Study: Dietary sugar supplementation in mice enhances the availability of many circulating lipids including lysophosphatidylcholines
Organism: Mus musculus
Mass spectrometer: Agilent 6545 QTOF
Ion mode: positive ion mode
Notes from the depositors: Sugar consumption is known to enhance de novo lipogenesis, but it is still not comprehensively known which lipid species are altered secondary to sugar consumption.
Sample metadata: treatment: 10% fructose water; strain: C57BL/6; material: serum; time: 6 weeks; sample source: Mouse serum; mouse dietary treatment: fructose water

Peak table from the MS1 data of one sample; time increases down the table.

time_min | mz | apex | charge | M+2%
18.29 | 804.6 | 3.2e2 | - | -
18.31 | 242.9 | 6.4e2 | - | -
18.31 | 822.6 | 4.0e2 | - | -
18.33 | 838.6 | 8.5e2 | - | -
18.33 | 702.5 | 7.5e2 | 1 | -
18.33 | 822.6 | 3.4e2 | - | -
18.34 | 626.6 | 6.9e2 | - | -
18.36 | 264.9 | 3.7e2 | - | -
18.36 | 796.6 | 1.0e3 | 1 | -
18.36 | 581.6 | 5.6e2 | - | -
18.36 | 788.6 | 4.4e2 | - | -
18.37 | 776.5 | 6.0e2 | - | -
18.37 | 595.6 | 3.6e2 | - | -
18.40 | 796.5 | 1.5e3 | 1 | -
18.40 | 839.7 | 6.7e2 | 1 | -
18.40 | 575.5 | 4.5e2 | - | -
18.40 | 853.7 | 4.0e2 | - | -
18.41 | 864.5 | 4.4e2 | 1 | -
18.41 | 762.6 | 2.2e3 | 1 | -
18.41 | 759.6 | 5.4e2 | - | -
18.42 | 784.6 | 8.6e2 | 1 | -
18.42 | 429.4 | 4.1e2 | - | -
18.44 | 810.6 | 1.3e3 | - | -
18.46 | 663.5 | 1.3e3 | 1 | -
18.46 | 679.5 | 4.2e2 | - | -
18.46 | 783.6 | 3.8e2 | - | -
18.46 | 794.6 | 3.5e2 | - | -
18.48 | 658.5 | 6.6e2 | 1 | -
18.49 | 227.0 | 4.0e2 | - | -
18.51 | 640.5 | 4.0e2 | - | -
18.51 | 563.4 | 3.6e2 | - | -
18.52 | 515.4 | 7.2e2 | - | -
18.52 | 772.6 | 5.7e2 | - | -
18.52 | 642.5 | 4.1e2 | - | -
18.53 | 585.4 | 3.5e2 | - | -
18.55 | 514.4 | 1.6e3 | - | -
18.55 | 628.5 | 5.4e2 | - | -
18.55 | 563.5 | 3.3e2 | - | -
18.55 | 529.5 | 2.2e3 | 1 | -
18.55 | 1484.9 | 1.6e3 | 1 | -
